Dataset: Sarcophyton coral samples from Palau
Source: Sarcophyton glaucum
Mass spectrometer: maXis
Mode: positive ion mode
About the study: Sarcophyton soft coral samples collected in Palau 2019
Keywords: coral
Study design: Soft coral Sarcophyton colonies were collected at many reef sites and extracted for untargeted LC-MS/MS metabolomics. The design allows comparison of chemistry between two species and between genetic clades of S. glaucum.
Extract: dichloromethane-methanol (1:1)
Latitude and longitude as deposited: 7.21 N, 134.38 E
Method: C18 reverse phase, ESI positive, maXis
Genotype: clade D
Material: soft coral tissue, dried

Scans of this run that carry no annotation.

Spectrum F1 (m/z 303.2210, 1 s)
93.042 ... 80
95.021 ... 54
105.043 ... 77
107.059 ... 87
109.039 ... 78
109.075 ... 53
119.060 ... 96
121.077 ... 78
133.078 ... 77
145.078 ... 80
147.095 ... 58
159.096 ... 75
163.091 ... 100
175.093 ... 69

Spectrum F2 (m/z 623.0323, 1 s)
289.931 ... 5
331.945 ... 10
351.949 ... 7
393.964 ... 17
413.972 ... 12
415.966 ... 10
455.983 ... 15
457.981 ... 5
475.990 ... 15
477.985 ... 30
540.004 ... 82
541.007 ... 8
558.015 ... 28
623.032 ... 100

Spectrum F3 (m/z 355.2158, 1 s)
90.946 ... 3
91.026 ... 2
95.058 ... 2
105.044 ... 2
121.079 ... 2
131.063 ... 2
133.078 ... 2
159.097 ... 2
160.945 ... 2
206.913 ... 2
353.183 ... 2
355.214 ... 100

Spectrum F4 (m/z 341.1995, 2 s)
133.079 ... 8
149.078 ... 5
151.089 ... 5
159.092 ... 5
175.128 ... 7
177.144 ... 7
210.951 ... 5
233.873 ... 5
267.195 ... 6
281.183 ... 5
283.188 ... 5
325.197 ... 5
339.180 ... 44
341.199 ... 100

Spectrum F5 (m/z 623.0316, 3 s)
289.930 ... 4
331.944 ... 9
351.951 ... 5
393.964 ... 17
413.970 ... 11
415.967 ... 10
455.982 ... 13
457.980 ... 5
475.991 ... 17
477.986 ... 29
540.004 ... 79
541.007 ... 8
558.016 ... 29
623.032 ... 100

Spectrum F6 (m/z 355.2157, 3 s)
107.060 ... 3
121.077 ... 3
144.069 ... 2
147.063 ... 2
169.081 ... 2
175.093 ... 2
222.870 ... 2
288.912 ... 2
353.158 ... 4
353.196 ... 2
355.216 ... 100

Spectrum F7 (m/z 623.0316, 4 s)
289.932 ... 7
331.944 ... 11
351.952 ... 9
393.964 ... 20
413.970 ... 13
415.968 ... 13
455.982 ... 18
457.977 ... 5
475.989 ... 20
477.986 ... 36
540.004 ... 93
541.006 ... 9
558.014 ... 31
623.031 ... 100

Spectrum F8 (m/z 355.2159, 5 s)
130.977 ... 2
193.105 ... 2
232.900 ... 2
355.216 ... 100

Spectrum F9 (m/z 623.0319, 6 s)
289.930 ... 4
331.944 ... 9
351.950 ... 6
393.963 ... 15
413.970 ... 11
415.966 ... 11
455.982 ... 15
457.976 ... 5
475.989 ... 17
477.985 ... 30
540.004 ... 84
541.005 ... 9
558.015 ... 25
623.031 ... 100

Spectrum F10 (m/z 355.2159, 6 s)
133.077 ... 2
149.112 ... 2
197.116 ... 2
206.914 ... 2
250.923 ... 2
335.174 ... 2
353.195 ... 2
355.216 ... 100

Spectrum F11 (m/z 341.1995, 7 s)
81.040 ... 5
105.044 ... 6
119.058 ... 5
121.078 ... 5
135.096 ... 4
149.074 ... 7
157.081 ... 6
161.074 ... 7
161.111 ... 8
177.142 ... 8
209.117 ... 4
285.205 ... 5
339.187 ... 30
341.198 ... 100

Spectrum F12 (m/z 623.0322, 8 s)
325.203 ... 4
331.943 ... 9
351.953 ... 5
393.963 ... 16
413.971 ... 10
415.966 ... 13
455.983 ... 16
457.980 ... 6
475.989 ... 16
477.987 ... 30
540.004 ... 81
541.006 ... 10
558.014 ... 25
623.031 ... 100

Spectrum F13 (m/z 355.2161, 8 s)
81.040 ... 3
165.072 ... 2
274.897 ... 3
335.170 ... 2
349.217 ... 2
355.215 ... 100

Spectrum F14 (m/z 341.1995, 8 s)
95.021 ... 5
105.041 ... 7
121.078 ... 12
135.094 ... 5
146.079 ... 5
147.096 ... 6
161.076 ... 5
171.099 ... 5
177.144 ... 6
183.100 ... 6
197.115 ... 6
285.208 ... 6
339.182 ... 17
341.198 ... 100

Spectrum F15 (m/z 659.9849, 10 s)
325.206 ... 5
327.217 ... 7
339.182 ... 11
340.186 ... 6
341.199 ... 100
342.202 ... 22
343.216 ... 17
345.228 ... 5
355.178 ... 16
355.215 ... 58
356.186 ... 8
356.218 ... 24
357.195 ... 17
359.205 ... 6

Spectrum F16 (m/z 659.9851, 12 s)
325.201 ... 10
327.216 ... 6
339.183 ... 13
341.199 ... 100
342.206 ... 33
343.179 ... 5
343.214 ... 19
344.223 ... 5
345.238 ... 7
355.180 ... 14
355.215 ... 59
356.222 ... 13
357.197 ... 17
359.211 ... 5

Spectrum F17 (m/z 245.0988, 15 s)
118.097 ... 7
137.048 ... 33
150.057 ... 20
151.065 ... 10
155.060 ... 8
183.057 ... 6
184.066 ... 26
185.072 ... 6
186.081 ... 100
187.084 ... 8
198.062 ... 7
209.075 ... 11
230.074 ... 29
245.099 ... 50

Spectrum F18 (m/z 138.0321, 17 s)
65.007 ... 3
67.022 ... 2
78.004 ... 24
79.011 ... 12
92.021 ... 42
93.029 ... 18
94.037 ... 61
95.042 ... 5
96.017 ... 10
110.034 ... 13
119.011 ... 2
125.023 ... 4
136.016 ... 2
138.032 ... 100

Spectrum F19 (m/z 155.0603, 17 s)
68.018 ... 3
95.033 ... 20
96.035 ... 2
109.050 ... 100
110.058 ... 60
111.063 ... 6
137.048 ... 11
138.049 ... 1
155.060 ... 44

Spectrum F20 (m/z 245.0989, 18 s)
137.048 ... 34
138.054 ... 6
150.057 ... 19
151.064 ... 13
155.061 ... 7
163.066 ... 6
168.068 ... 9
184.065 ... 25
186.081 ... 100
187.083 ... 6
199.090 ... 6
209.075 ... 11
230.074 ... 28
245.099 ... 46

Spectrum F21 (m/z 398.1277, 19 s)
146.038 ... 8
148.029 ... 6
162.034 ... 46
163.038 ... 5
164.050 ... 100
165.054 ... 10
172.018 ... 4
175.020 ... 4
176.051 ... 14
177.059 ... 9
190.032 ... 7
325.108 ... 11
353.104 ... 4
381.101 ... 9

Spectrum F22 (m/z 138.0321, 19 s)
65.007 ... 5
66.003 ... 2
78.004 ... 22
79.011 ... 6
80.020 ... 2
92.021 ... 36
93.030 ... 20
94.037 ... 57
95.040 ... 5
96.018 ... 9
110.035 ... 14
125.022 ... 5
136.015 ... 4
138.032 ... 100

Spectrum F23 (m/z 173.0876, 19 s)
115.029 ... 6
117.042 ... 6
128.027 ... 6
130.041 ... 35
131.048 ... 11
142.042 ... 4
143.051 ... 17
144.059 ... 100
145.062 ... 9
146.074 ... 4
157.055 ... 16
158.062 ... 43
159.066 ... 7
173.088 ... 7

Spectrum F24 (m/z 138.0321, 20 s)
65.008 ... 9
67.021 ... 3
77.009 ... 3
78.004 ... 16
79.011 ... 9
92.021 ... 46
93.029 ... 18
94.037 ... 66
95.039 ... 4
96.017 ... 6
110.034 ... 13
111.007 ... 2
120.018 ... 2
138.032 ... 100

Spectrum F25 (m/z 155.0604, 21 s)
68.017 ... 1
94.023 ... 1
95.033 ... 18
96.034 ... 2
108.050 ... 1
109.050 ... 100
110.058 ... 59
111.066 ... 4
128.038 ... 2
137.048 ... 6
155.060 ... 40

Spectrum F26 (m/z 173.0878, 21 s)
103.028 ... 3
115.028 ... 3
117.044 ... 3
127.030 ... 2
128.026 ... 3
130.041 ... 3
143.051 ... 14
144.058 ... 100
145.062 ... 10
155.039 ... 4
158.062 ... 2

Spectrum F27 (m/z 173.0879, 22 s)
90.875 ... 2
103.027 ... 3
115.031 ... 2
117.044 ... 4
121.994 ... 2
128.028 ... 3
128.082 ... 2
130.041 ... 9
143.051 ... 12
144.059 ... 100
145.061 ... 11
155.039 ... 3
157.057 ... 2
158.064 ... 6

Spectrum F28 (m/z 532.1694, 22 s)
146.038 ... 6
162.035 ... 33
164.050 ... 100
165.054 ... 9
176.051 ... 41
177.059 ... 19
190.032 ... 10
325.108 ... 45
326.112 ... 8
341.103 ... 6
352.073 ... 9
353.104 ... 14
381.101 ... 57
382.104 ... 13

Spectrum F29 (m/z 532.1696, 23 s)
146.038 ... 8
162.034 ... 33
164.050 ... 100
165.054 ... 10
176.051 ... 24
177.058 ... 13
190.032 ... 8
325.108 ... 23
326.112 ... 6
352.073 ... 6
353.105 ... 12
381.100 ... 33
382.104 ... 8
532.169 ... 8

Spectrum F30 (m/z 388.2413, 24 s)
93.042 ... 19
105.044 ... 11
119.061 ... 16
121.039 ... 15
131.059 ... 13
135.057 ... 14
145.080 ... 17
149.073 ... 11
159.060 ... 11
164.051 ... 19
169.082 ... 14
173.076 ... 12
372.247 ... 14
388.240 ... 100

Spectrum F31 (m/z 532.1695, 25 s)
146.038 ... 7
162.034 ... 33
164.050 ... 100
165.053 ... 10
176.051 ... 19
177.058 ... 12
190.032 ... 7
325.108 ... 20
341.104 ... 5
352.074 ... 6
353.104 ... 11
381.101 ... 29
382.104 ... 6
532.169 ... 6

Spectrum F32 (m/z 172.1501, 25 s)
90.874 ... 6
98.070 ... 7
103.983 ... 7
114.066 ... 15
115.028 ... 9
128.037 ... 13
130.042 ... 21
143.051 ... 10
144.058 ... 100
145.065 ... 6
155.035 ... 8
155.064 ... 9
157.055 ... 12
158.062 ... 11

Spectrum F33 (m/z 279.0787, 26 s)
92.021 ... 30
95.033 ... 4
108.018 ... 54
122.047 ... 9
124.063 ... 100
125.048 ... 3
125.065 ... 6
155.990 ... 46
156.992 ... 3
186.015 ... 32
204.027 ... 50
205.028 ... 3
213.097 ... 21
279.078 ... 11

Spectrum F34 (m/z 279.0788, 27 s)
92.021 ... 36
93.028 ... 4
95.033 ... 7
108.018 ... 70
109.021 ... 4
122.047 ... 10
124.063 ... 100
125.064 ... 6
155.990 ... 48
186.015 ... 35
204.027 ... 49
205.030 ... 4
213.097 ... 23
279.078 ... 11

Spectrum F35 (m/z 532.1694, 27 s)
146.038 ... 7
162.035 ... 28
164.050 ... 100
165.054 ... 9
176.051 ... 22
177.058 ... 10
190.031 ... 7
325.109 ... 20
326.112 ... 4
341.104 ... 5
352.073 ... 4
353.105 ... 12
381.100 ... 25
532.172 ... 6

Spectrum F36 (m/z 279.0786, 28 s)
65.007 ... 3
92.022 ... 27
95.033 ... 7
108.018 ... 69
122.047 ... 6
123.055 ... 5
124.063 ... 100
125.048 ... 3
125.066 ... 4
155.990 ... 43
186.015 ... 30
204.027 ... 42
213.097 ... 18
279.079 ... 9

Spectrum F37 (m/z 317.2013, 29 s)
93.042 ... 47
105.044 ... 86
107.059 ... 62
119.061 ... 77
131.063 ... 57
133.078 ... 100
135.094 ... 61
143.063 ... 51
145.079 ... 80
147.095 ... 59
159.096 ... 77
161.075 ... 86
171.095 ... 49
173.113 ... 59

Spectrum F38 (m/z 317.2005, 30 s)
93.041 ... 45
105.044 ... 74
107.058 ... 58
119.061 ... 100
121.077 ... 49
131.062 ... 63
133.078 ... 67
143.062 ... 60
145.079 ... 71
147.059 ... 47
157.081 ... 57
159.096 ... 69
161.076 ... 89
183.099 ... 46

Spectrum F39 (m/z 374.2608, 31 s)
91.026 ... 10
121.076 ... 10
135.056 ... 7
143.062 ... 7
145.080 ... 7
147.057 ... 9
161.079 ... 7
163.054 ... 8
164.052 ... 7
173.109 ... 7
175.092 ... 7
189.073 ... 12
311.190 ... 9
374.260 ... 100

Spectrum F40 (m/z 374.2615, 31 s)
119.059 ... 6
143.063 ... 8
145.078 ... 9
147.055 ... 6
159.060 ... 7
159.097 ... 6
161.076 ... 8
163.051 ... 6
173.076 ... 7
189.073 ... 9
311.190 ... 8
329.203 ... 7
356.249 ... 8
374.261 ... 100

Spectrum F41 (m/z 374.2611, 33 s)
93.041 ... 8
105.041 ... 14
107.059 ... 13
119.057 ... 9
145.079 ... 13
147.096 ... 10
153.073 ... 9
157.080 ... 8
171.096 ... 12
173.077 ... 14
183.097 ... 8
187.094 ... 9
356.252 ... 14
374.261 ... 100

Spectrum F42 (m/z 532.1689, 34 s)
146.038 ... 8
162.035 ... 31
164.050 ... 100
165.053 ... 9
176.052 ... 21
177.058 ... 9
190.032 ... 5
325.109 ... 17
341.104 ... 5
352.074 ... 6
353.103 ... 12
381.101 ... 27
382.102 ... 6
532.170 ... 8

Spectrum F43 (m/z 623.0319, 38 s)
289.931 ... 5
331.945 ... 9
351.952 ... 6
393.963 ... 19
413.971 ... 11
415.967 ... 11
455.982 ... 15
457.976 ... 6
475.991 ... 17
477.986 ... 30
540.005 ... 79
541.005 ... 9
558.014 ... 27
623.032 ... 100

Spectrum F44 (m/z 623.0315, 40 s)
289.930 ... 6
331.945 ... 11
351.952 ... 8
393.963 ... 18
413.970 ... 13
415.966 ... 11
455.982 ... 17
457.980 ... 5
475.990 ... 19
477.986 ... 34
540.004 ... 83
541.006 ... 10
558.016 ... 29
623.032 ... 100

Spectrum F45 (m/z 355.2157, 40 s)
84.052 ... 6
93.043 ... 10
95.055 ... 8
107.058 ... 9
110.048 ... 7
125.037 ... 7
133.054 ... 6
145.079 ... 6
149.074 ... 7
162.036 ... 6
188.090 ... 7
209.035 ... 6
294.830 ... 6
355.215 ... 100

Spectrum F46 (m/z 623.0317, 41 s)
289.931 ... 6
290.916 ... 6
331.944 ... 11
351.951 ... 10
393.965 ... 21
413.970 ... 13
415.965 ... 11
455.985 ... 16
475.989 ... 18
477.985 ... 33
540.004 ... 86
541.006 ... 9
558.015 ... 28
623.031 ... 100

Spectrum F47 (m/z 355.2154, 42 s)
95.057 ... 5
97.037 ... 4
105.041 ... 5
107.060 ... 6
119.063 ... 5
131.066 ... 6
135.057 ... 7
136.027 ... 4
141.070 ... 6
145.077 ... 4
149.073 ... 5
167.051 ... 4
183.099 ... 5
355.216 ... 100

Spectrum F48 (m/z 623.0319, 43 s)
289.931 ... 7
331.944 ... 12
351.950 ... 7
393.964 ... 20
413.970 ... 14
415.967 ... 12
455.983 ... 19
457.978 ... 5
475.989 ... 19
477.986 ... 32
540.005 ... 91
541.008 ... 9
558.014 ... 27
623.032 ... 100

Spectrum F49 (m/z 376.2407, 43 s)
105.044 ... 26
119.061 ... 22
133.076 ... 34
145.079 ... 28
147.059 ... 25
157.079 ... 20
161.074 ... 19
169.081 ... 22
171.096 ... 27
183.097 ... 22
187.092 ... 19
209.115 ... 20
358.229 ... 19
376.241 ... 100

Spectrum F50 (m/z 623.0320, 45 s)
289.932 ... 6
331.944 ... 10
351.952 ... 10
393.964 ... 22
413.972 ... 15
415.966 ... 12
455.983 ... 18
457.979 ... 5
475.991 ... 20
477.986 ... 38
540.004 ... 90
541.007 ... 10
558.014 ... 29
623.032 ... 100

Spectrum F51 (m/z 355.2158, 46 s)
81.043 ... 6
107.059 ... 6
123.062 ... 6
133.078 ... 10
139.052 ... 6
142.052 ... 9
147.094 ... 7
155.063 ... 6
169.067 ... 7
171.075 ... 6
183.096 ... 6
197.118 ... 6
231.122 ... 6
355.214 ... 100

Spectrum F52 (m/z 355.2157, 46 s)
95.060 ... 5
107.058 ... 9
119.060 ... 10
125.037 ... 6
133.078 ... 8
139.053 ... 5
147.064 ... 6
147.095 ... 7
149.072 ... 6
159.094 ... 6
173.076 ... 5
183.098 ... 7
207.100 ... 6
355.216 ... 100

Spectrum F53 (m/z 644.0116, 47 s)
145.076 ... 7
277.096 ... 8
291.108 ... 7
325.204 ... 100
326.207 ... 14
327.219 ... 84
328.228 ... 11
329.125 ... 7
339.184 ... 29
341.198 ... 85
342.199 ... 14
343.212 ... 13
355.224 ... 7
644.014 ... 21

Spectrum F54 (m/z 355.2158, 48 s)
95.021 ... 5
105.043 ... 7
121.075 ... 12
123.020 ... 6
125.072 ... 6
143.062 ... 6
145.079 ... 10
149.074 ... 9
157.078 ... 6
161.077 ... 9
169.068 ... 6
195.091 ... 5
283.104 ... 8
355.216 ... 100

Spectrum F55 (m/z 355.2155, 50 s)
107.059 ... 6
119.060 ... 17
121.040 ... 5
123.056 ... 7
133.046 ... 4
149.075 ... 4
159.097 ... 4
161.074 ... 4
163.094 ... 5
183.098 ... 5
197.114 ... 4
233.094 ... 3
301.083 ... 4
355.216 ... 100

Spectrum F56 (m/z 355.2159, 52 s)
90.947 ... 3
105.043 ... 4
109.042 ... 5
131.061 ... 8
139.050 ... 7
145.078 ... 6
149.075 ... 5
159.095 ... 4
171.096 ... 4
173.081 ... 3
175.088 ... 3
187.091 ... 3
353.158 ... 3
355.215 ... 100

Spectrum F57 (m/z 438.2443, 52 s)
192.083 ... 4
206.101 ... 9
207.108 ... 15
208.110 ... 4
261.123 ... 4
276.148 ... 100
277.150 ... 21
346.227 ... 8
358.229 ... 13
360.207 ... 26
361.213 ... 10
374.235 ... 4
375.232 ... 7
392.235 ... 6

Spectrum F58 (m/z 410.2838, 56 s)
95.058 ... 4
119.061 ... 8
131.063 ... 5
143.063 ... 5
149.075 ... 4
159.095 ... 5
171.097 ... 4
197.114 ... 4
354.233 ... 7
390.212 ... 100
391.216 ... 19
392.210 ... 36
393.214 ... 8
408.241 ... 8

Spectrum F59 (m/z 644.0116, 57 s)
104.078 ... 9
323.189 ... 11
325.205 ... 98
326.206 ... 24
327.183 ... 14
327.220 ... 67
328.224 ... 10
329.124 ... 17
339.183 ... 21
341.198 ... 100
342.199 ... 23
343.216 ... 18
602.019 ... 13
644.005 ... 27

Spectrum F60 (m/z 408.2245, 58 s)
91.026 ... 3
105.043 ... 3
119.059 ... 4
131.062 ... 3
133.078 ... 3
157.079 ... 3
159.095 ... 3
183.098 ... 3
354.234 ... 9
390.212 ... 100
391.216 ... 22
392.210 ... 33
393.212 ... 3
408.224 ... 4

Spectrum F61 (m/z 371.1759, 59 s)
93.044 ... 15
100.944 ... 17
107.059 ... 18
119.059 ... 11
123.055 ... 11
135.058 ... 14
149.074 ... 15
161.078 ... 11
165.067 ... 10
166.085 ... 11
355.179 ... 15
369.159 ... 12
369.197 ... 23
371.174 ... 100

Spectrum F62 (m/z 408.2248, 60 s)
91.026 ... 4
93.041 ... 4
119.062 ... 4
127.006 ... 4
133.078 ... 4
143.063 ... 4
145.079 ... 4
197.117 ... 4
354.234 ... 8
390.212 ... 100
391.214 ... 20
392.211 ... 32
393.212 ... 6
406.255 ... 5

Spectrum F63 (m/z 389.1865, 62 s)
93.042 ... 35
107.059 ... 32
162.048 ... 35
163.053 ... 34
189.071 ... 31
236.114 ... 35
266.126 ... 48
278.129 ... 33
314.178 ... 49
318.197 ... 47
332.212 ... 85
360.208 ... 61
387.171 ... 51
389.186 ... 100

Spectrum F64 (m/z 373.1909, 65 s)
135.056 ... 9
147.095 ... 11
157.079 ... 9
159.096 ... 12
171.095 ... 9
173.079 ... 8
183.099 ... 14
271.915 ... 13
299.152 ... 9
329.164 ... 29
343.182 ... 16
357.195 ... 8
371.176 ... 45
373.190 ... 100

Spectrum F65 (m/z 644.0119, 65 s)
325.204 ... 94
326.206 ... 22
327.220 ... 86
328.224 ... 12
329.161 ... 8
339.188 ... 33
340.191 ... 7
341.198 ... 100
342.200 ... 24
343.212 ... 15
357.197 ... 12
602.021 ... 15
603.034 ... 8
644.005 ... 18

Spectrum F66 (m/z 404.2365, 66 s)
105.042 ... 4
119.061 ... 5
121.077 ... 4
155.062 ... 3
163.054 ... 4
178.067 ... 4
192.082 ... 4
330.233 ... 5
358.230 ... 100
359.232 ... 28
360.238 ... 5
373.152 ... 4
402.218 ... 6
404.235 ... 4

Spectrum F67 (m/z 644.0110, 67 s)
324.194 ... 7
325.205 ... 80
326.206 ... 20
327.184 ... 9
327.220 ... 39
328.224 ... 11
339.183 ... 25
341.200 ... 100
342.205 ... 17
343.177 ... 7
343.213 ... 8
462.941 ... 5
517.998 ... 5
644.005 ... 12

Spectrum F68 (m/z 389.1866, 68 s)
131.063 ... 13
133.080 ... 16
149.037 ... 14
163.055 ... 22
257.104 ... 17
299.150 ... 18
341.128 ... 29
341.165 ... 16
343.142 ... 54
357.157 ... 42
359.177 ... 27
371.175 ... 13
387.173 ... 64
389.187 ... 100

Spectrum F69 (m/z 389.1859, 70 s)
93.042 ... 15
117.043 ... 12
131.063 ... 22
147.022 ... 12
149.037 ... 21
149.075 ... 15
315.144 ... 13
341.125 ... 25
341.165 ... 20
343.147 ... 18
359.177 ... 17
371.174 ... 25
387.170 ... 32
389.187 ... 100

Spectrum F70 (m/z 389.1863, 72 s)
119.061 ... 14
131.062 ... 11
163.054 ... 12
165.072 ... 17
189.032 ... 15
341.169 ... 21
343.142 ... 38
355.143 ... 14
357.156 ... 15
359.187 ... 11
371.172 ... 17
373.194 ... 13
387.173 ... 46
389.186 ... 100

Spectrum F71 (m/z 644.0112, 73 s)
276.084 ... 6
323.184 ... 9
325.161 ... 7
325.205 ... 100
326.210 ... 27
327.221 ... 61
328.225 ... 9
329.127 ... 9
339.184 ... 35
341.198 ... 84
342.198 ... 20
343.219 ... 16
602.023 ... 10
644.015 ... 25

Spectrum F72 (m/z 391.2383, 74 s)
119.059 ... 3
143.064 ... 3
145.079 ... 3
147.094 ... 2
163.055 ... 3
185.079 ... 2
343.143 ... 7
357.153 ... 3
359.205 ... 3
361.227 ... 3
371.169 ... 3
389.182 ... 11
389.223 ... 7
391.239 ... 100

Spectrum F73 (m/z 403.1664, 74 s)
105.046 ... 6
203.048 ... 6
257.064 ... 10
299.150 ... 7
329.124 ... 7
341.200 ... 12
358.230 ... 22
359.178 ... 7
359.232 ... 12
369.160 ... 100
370.166 ... 20
371.171 ... 8
373.157 ... 6
403.169 ... 9

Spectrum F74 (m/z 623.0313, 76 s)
289.932 ... 7
331.944 ... 10
351.951 ... 9
393.963 ... 21
413.971 ... 15
415.967 ... 13
455.982 ... 18
457.980 ... 7
475.990 ... 22
477.986 ... 36
540.003 ... 97
541.006 ... 8
558.015 ... 32
623.031 ... 100

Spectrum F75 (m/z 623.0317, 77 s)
289.931 ... 5
331.944 ... 11
351.950 ... 6
393.963 ... 16
413.970 ... 12
415.968 ... 10
455.983 ... 14
457.980 ... 5
475.990 ... 15
477.985 ... 30
540.004 ... 83
541.007 ... 8
558.015 ... 27
623.031 ... 100

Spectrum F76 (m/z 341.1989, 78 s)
95.057 ... 7
105.042 ... 9
107.060 ... 10
121.077 ... 12
146.090 ... 7
157.080 ... 7
159.098 ... 9
161.076 ... 9
169.081 ... 12
171.098 ... 15
209.037 ... 7
267.199 ... 10
339.181 ... 15
341.198 ... 100

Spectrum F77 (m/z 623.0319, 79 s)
289.931 ... 6
331.944 ... 9
351.950 ... 5
393.964 ... 17
413.970 ... 11
415.966 ... 10
455.983 ... 14
457.980 ... 5
475.989 ... 17
477.986 ... 30
540.004 ... 82
541.005 ... 11
558.015 ... 26
623.031 ... 100

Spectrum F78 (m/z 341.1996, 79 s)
84.053 ... 10
121.077 ... 14
133.080 ... 9
147.093 ... 9
171.098 ... 9
177.143 ... 9
183.101 ... 9
185.112 ... 9
189.111 ... 8
211.133 ... 10
263.148 ... 12
285.202 ... 9
339.183 ... 14
341.201 ... 100

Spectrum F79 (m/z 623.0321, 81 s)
289.932 ... 4
331.945 ... 9
351.951 ... 6
393.963 ... 15
413.972 ... 9
415.965 ... 10
455.982 ... 13
457.979 ... 5
475.989 ... 17
477.986 ... 28
540.004 ... 77
541.007 ... 10
558.015 ... 21
623.032 ... 100

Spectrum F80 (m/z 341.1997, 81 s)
93.041 ... 8
105.041 ... 8
119.060 ... 8
121.081 ... 9
123.055 ... 8
149.077 ... 8
155.066 ... 8
159.095 ... 8
171.100 ... 10
197.113 ... 8
211.131 ... 7
267.197 ... 10
339.181 ... 25
341.199 ... 100

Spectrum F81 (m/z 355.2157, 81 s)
105.045 ... 5
119.063 ... 10
121.077 ... 4
123.055 ... 11
131.064 ... 6
147.055 ... 5
149.074 ... 4
157.080 ... 7
189.102 ... 4
199.088 ... 4
223.130 ... 5
287.119 ... 3
353.166 ... 4
355.215 ... 100

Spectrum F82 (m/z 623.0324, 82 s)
289.930 ... 5
331.944 ... 10
351.951 ... 7
393.964 ... 20
413.970 ... 11
415.966 ... 11
455.983 ... 20
457.982 ... 6
475.990 ... 18
477.986 ... 31
540.004 ... 89
541.006 ... 10
558.015 ... 27
623.031 ... 100

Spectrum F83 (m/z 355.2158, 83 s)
93.042 ... 5
105.043 ... 5
107.060 ... 5
121.076 ... 10
131.059 ... 5
145.078 ... 8
147.059 ... 6
149.075 ... 4
161.081 ... 7
179.125 ... 5
185.111 ... 5
299.149 ... 5
339.184 ... 7
355.214 ... 100

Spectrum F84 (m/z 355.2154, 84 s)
95.060 ... 5
105.043 ... 6
107.058 ... 5
109.073 ... 4
117.045 ... 5
120.065 ... 4
121.042 ... 4
131.064 ... 6
133.074 ... 6
157.079 ... 5
159.093 ... 5
160.069 ... 4
353.166 ... 6
355.216 ... 100

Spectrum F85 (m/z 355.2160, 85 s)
93.043 ... 8
97.037 ... 5
105.043 ... 6
109.075 ... 6
119.063 ... 4
133.080 ... 6
135.058 ... 5
155.050 ... 5
157.079 ... 6
169.076 ... 4
183.100 ... 5
185.115 ... 5
211.130 ... 5
355.216 ... 100

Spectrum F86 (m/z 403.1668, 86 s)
145.078 ... 6
163.055 ... 5
171.096 ... 6
339.112 ... 5
341.198 ... 12
343.144 ... 9
343.187 ... 6
357.154 ... 6
369.159 ... 100
370.163 ... 15
373.157 ... 6
401.152 ... 8
401.183 ... 6
403.164 ... 12

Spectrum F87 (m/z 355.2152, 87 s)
111.055 ... 4
130.049 ... 5
131.061 ... 5
137.072 ... 4
143.063 ... 6
147.098 ... 10
151.057 ... 4
157.078 ... 4
164.093 ... 4
165.005 ... 4
189.027 ... 4
203.063 ... 4
339.185 ... 6
355.217 ... 100

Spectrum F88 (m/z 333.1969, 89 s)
105.044 ... 70
107.059 ... 50
119.061 ... 64
121.077 ... 58
131.062 ... 44
133.078 ... 94
135.057 ... 48
135.094 ... 43
145.079 ... 59
149.074 ... 50
159.097 ... 40
161.076 ... 100
161.113 ... 36
171.097 ... 34

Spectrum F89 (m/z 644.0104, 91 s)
313.203 ... 16
315.147 ... 23
325.203 ... 100
326.207 ... 24
327.183 ... 8
327.218 ... 43
328.224 ... 15
339.181 ... 26
341.198 ... 90
342.202 ... 28
355.181 ... 12
357.193 ... 15
622.047 ... 9
644.004 ... 16

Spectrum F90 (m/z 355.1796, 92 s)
81.039 ... 7
95.059 ... 5
121.078 ... 8
123.057 ... 6
135.094 ... 8
159.098 ... 6
161.077 ... 6
180.078 ... 7
183.099 ... 6
185.112 ... 7
193.030 ... 5
203.129 ... 5
341.168 ... 6
355.179 ... 100

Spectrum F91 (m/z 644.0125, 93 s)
311.188 ... 14
313.201 ... 15
315.145 ... 41
315.188 ... 8
316.147 ... 12
317.164 ... 14
325.204 ... 86
326.208 ... 11
327.216 ... 32
339.182 ... 25
341.199 ... 100
342.202 ... 26
355.181 ... 19
644.011 ... 25
